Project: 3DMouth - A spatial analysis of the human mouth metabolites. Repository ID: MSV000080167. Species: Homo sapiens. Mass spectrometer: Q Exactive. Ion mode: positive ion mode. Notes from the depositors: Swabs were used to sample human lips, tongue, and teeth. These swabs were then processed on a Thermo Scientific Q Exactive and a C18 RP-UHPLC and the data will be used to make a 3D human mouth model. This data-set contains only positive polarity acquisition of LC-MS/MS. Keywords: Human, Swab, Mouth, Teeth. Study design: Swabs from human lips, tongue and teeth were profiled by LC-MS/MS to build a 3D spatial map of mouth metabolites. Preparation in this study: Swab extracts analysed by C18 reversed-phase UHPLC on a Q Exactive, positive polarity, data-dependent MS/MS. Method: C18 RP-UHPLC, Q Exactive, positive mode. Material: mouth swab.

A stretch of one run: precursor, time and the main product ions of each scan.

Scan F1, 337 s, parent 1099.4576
1099.4569(1000)
155.0702(382)
217.1072(133)
219.0763(127)
173.0808(115)
111.0458(62)
433.2079(52)
389.1873(35)
325.1455(25)
83.0502(24)

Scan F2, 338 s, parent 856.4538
155.0701(1000)
129.0910(665)
217.1068(423)
433.2064(320)
173.0807(267)
111.0442(142)
649.3060(110)
345.1902(104)
261.1331(91)
156.0734(85)

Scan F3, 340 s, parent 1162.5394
155.0701(1000)
219.0762(369)
217.1068(327)
173.0808(269)
111.0443(165)
433.2064(131)
156.0734(85)
261.1329(71)
83.0497(62)
649.3061(59)

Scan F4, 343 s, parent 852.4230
155.0701(1000)
173.0807(471)
217.1068(384)
111.0443(369)
835.3942(227)
836.3980(124)
433.2068(118)
129.0547(108)
389.1797(97)
169.0858(91)

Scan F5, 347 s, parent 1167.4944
1167.4928(1000)
155.0702(53)
156.0758(20)
219.0798(18)
1123.5251(17)
1124.5270(14)
217.1102(13)
173.0831(13)
111.0457(12)
220.0817(9)

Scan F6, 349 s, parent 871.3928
871.3922(1000)
155.0701(20)
173.0808(7)
111.0456(6)
217.1100(6)

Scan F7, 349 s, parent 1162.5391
155.0701(1000)
219.0762(408)
217.1068(347)
173.0807(277)
111.0443(164)
433.2063(148)
261.1328(83)
156.0734(75)
649.3057(64)
281.1126(61)

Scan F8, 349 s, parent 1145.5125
155.0700(1000)
219.0761(366)
217.1068(311)
173.0807(257)
111.0442(169)
433.2062(119)
156.0733(75)
261.1328(68)
83.0496(66)
325.1389(53)

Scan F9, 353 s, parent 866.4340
155.0701(1000)
173.0807(348)
217.1068(267)
111.0442(198)
156.0734(111)
849.4105(96)
389.1802(79)
129.0546(74)
433.2063(70)
83.0497(68)

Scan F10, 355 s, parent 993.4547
155.0701(1000)
173.0807(412)
217.1068(278)
111.0443(160)
389.1801(110)
156.0734(92)
83.0497(74)
129.0546(56)
127.0754(48)
433.2061(42)

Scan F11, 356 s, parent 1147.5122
1147.5125(1000)
155.0702(430)
217.1102(123)
173.0806(101)
219.0796(75)
111.0456(72)
156.0760(65)
433.2136(22)
257.0896(21)
129.0562(20)

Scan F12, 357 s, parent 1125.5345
155.0701(1000)
173.0807(232)
217.1067(207)
111.0442(158)
156.0734(80)
83.0496(77)
433.2064(56)
129.0547(56)
261.1329(50)
127.0754(46)

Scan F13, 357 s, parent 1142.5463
155.0701(1000)
173.0807(249)
217.1068(217)
111.0443(150)
156.0735(77)
83.0497(62)
433.2065(61)
261.1330(53)
129.0547(49)
389.1799(47)

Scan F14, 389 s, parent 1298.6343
155.0701(1000)
173.0807(328)
217.1068(233)
111.0443(204)
129.0546(78)
156.0734(76)
83.0497(70)
389.1798(57)
127.0753(45)

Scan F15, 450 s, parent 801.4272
801.4267(1000)
103.0757(132)
147.1014(28)
155.0701(22)
133.0859(17)
104.0802(13)
147.0490(8)
217.1073(8)
281.2476(8)
219.0798(8)

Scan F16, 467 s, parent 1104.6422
103.0757(1000)
147.1015(246)
225.0426(101)
207.0865(97)
147.0472(71)
181.0709(62)
251.1127(57)
104.0791(42)

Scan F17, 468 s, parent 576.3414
103.0757(1000)
147.1014(258)
239.0946(181)
207.0865(145)
251.1125(102)
181.0709(76)
576.3405(51)
104.0789(50)
147.0471(45)
89.0602(45)

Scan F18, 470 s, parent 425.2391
103.0757(1000)
181.0710(246)
147.1015(169)
207.0865(141)
167.0555(78)
163.0604(66)
104.0802(56)
225.0429(47)

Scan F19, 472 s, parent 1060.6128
103.0757(1000)
147.1015(263)
225.0427(108)
207.0865(93)
181.0710(65)
147.0471(60)
251.1127(53)
104.0790(47)

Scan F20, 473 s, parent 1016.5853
103.0757(1000)
147.1015(270)
207.0865(101)
225.0427(87)
181.0710(75)
251.1127(62)
147.0471(60)
104.0790(47)

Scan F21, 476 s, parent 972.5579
103.0757(1000)
147.1014(271)
207.0865(109)
181.0710(81)
225.0426(80)
251.1125(71)
147.0471(55)
104.0790(46)

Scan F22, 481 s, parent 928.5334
103.0757(1000)
147.1014(270)
207.0865(105)
181.0709(75)
225.0427(74)
251.1125(69)
104.0790(51)
147.0471(41)

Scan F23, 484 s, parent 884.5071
103.0757(1000)
147.1015(293)
207.0866(102)
251.1126(71)
181.0710(71)
225.0427(65)
104.0790(46)

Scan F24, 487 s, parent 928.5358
103.0757(1000)
147.1015(202)
225.0427(134)
311.0976(98)
91.0578(57)
147.0472(50)
227.0219(48)
89.0602(46)
104.0803(46)

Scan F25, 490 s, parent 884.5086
103.0757(1000)
147.1015(224)
225.0429(114)
311.0978(78)
147.0472(49)
89.0602(49)
104.0791(46)
207.0866(44)

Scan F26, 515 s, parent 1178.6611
103.0757(1000)
147.1015(271)
299.0615(101)
147.0472(77)
237.0791(65)
207.0865(56)
89.0602(50)
104.0790(49)
181.0712(45)
225.0426(40)

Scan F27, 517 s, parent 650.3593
103.0757(1000)
147.1015(245)
225.0427(192)
237.0789(126)
207.0866(65)
104.0790(52)
255.0894(50)
91.0579(48)
89.0602(47)
281.1052(46)

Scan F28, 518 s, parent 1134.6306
103.0757(1000)
147.1015(261)
299.0614(101)
147.0472(68)
237.0788(61)
207.0867(58)
181.0710(55)
104.0790(44)

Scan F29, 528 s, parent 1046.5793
103.0757(1000)
147.1015(239)
299.0614(131)
237.0789(47)
104.0791(45)
147.0471(44)
89.0602(43)

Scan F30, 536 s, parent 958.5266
103.0757(1000)
147.1015(205)
299.0615(149)
104.0791(50)
147.0472(50)
89.0602(50)
181.0711(43)
225.0427(43)
237.0789(41)

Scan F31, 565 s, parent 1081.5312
103.0757(1000)
1081.5251(744)
147.1014(206)
89.0611(109)
104.0791(87)
147.0472(66)
95.0174(59)
255.2320(48)
133.0862(48)
309.2838(44)

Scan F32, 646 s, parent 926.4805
103.0758(1000)
147.1036(177)
89.0612(110)
95.0174(82)
147.0473(75)
91.0579(59)
104.0792(55)
299.0615(52)
225.0465(51)

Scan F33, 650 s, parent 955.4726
103.0757(1000)
226.9513(158)
147.1018(152)
158.9640(117)
90.9771(115)
89.0611(74)
363.2039(55)
451.2565(53)
407.2299(46)
928.4769(45)

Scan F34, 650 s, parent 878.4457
103.0757(1000)
226.9513(221)
90.9771(203)
147.1016(188)
158.9641(166)
878.4551(126)
89.0612(95)
864.4484(89)
319.1773(82)
363.2051(76)

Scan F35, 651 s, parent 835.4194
103.0757(1000)
226.9514(335)
90.9771(291)
158.9662(215)
147.1036(187)
835.4240(185)
802.0494(65)
329.2451(62)
89.0609(60)
817.2700(60)

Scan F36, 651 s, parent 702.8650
226.9512(1000)
158.9640(541)
90.9771(415)
362.9258(166)
294.9382(64)
430.9125(44)
227.9544(40)

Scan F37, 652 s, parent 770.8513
226.9512(1000)
158.9640(554)
90.9771(389)
103.0757(232)
362.9265(179)
430.9215(62)
294.9437(58)

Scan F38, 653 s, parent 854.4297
103.0757(1000)
147.1014(264)
89.0612(165)
158.9651(64)
80.9491(52)
226.9541(52)
184.8914(52)
133.0874(51)
147.0485(47)
90.9779(46)

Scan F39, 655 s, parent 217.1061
153.9368(1000)
217.1093(743)
155.0701(667)
173.0808(524)
111.0443(329)
135.9282(265)
171.9500(160)
129.0549(135)
83.0498(98)
176.9532(89)

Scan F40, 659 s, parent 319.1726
319.1767(1000)
274.8542(438)
234.8627(104)
87.0454(74)
272.8566(66)
308.9046(66)
155.9760(59)
254.8479(56)
173.1890(50)
180.1061(49)

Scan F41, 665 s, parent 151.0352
128.0193(1000)
88.0047(986)
97.0100(565)
100.0247(479)
105.0036(310)
107.9602(248)
115.9643(224)
111.9686(203)
118.0351(201)
146.0297(197)

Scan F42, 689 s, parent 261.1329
155.0724(1000)
173.0810(414)
261.1317(389)
237.9122(383)
111.0457(304)
84.9602(263)
256.8891(165)
255.9223(139)
129.0562(126)
156.0756(104)

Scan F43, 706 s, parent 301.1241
301.1252(1000)
251.8891(210)
84.9608(80)
224.9010(80)
254.8504(79)
274.9051(56)
195.8973(54)
277.8680(48)
206.8907(46)
118.9037(45)

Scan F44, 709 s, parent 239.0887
89.0602(1000)
194.9437(820)
217.9596(651)
133.0878(363)
155.9771(358)
84.9611(329)
215.9152(161)
95.0867(148)
211.9429(144)
81.0711(143)

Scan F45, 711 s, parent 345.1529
345.1519(1000)
155.0720(219)
173.0828(91)
309.8615(83)
322.8666(79)
275.7787(64)
84.9611(64)
89.9293(57)

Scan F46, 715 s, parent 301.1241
301.1250(1000)
251.8891(184)
224.9005(66)
256.8875(49)
84.9611(48)
165.9483(42)
104.1050(31)
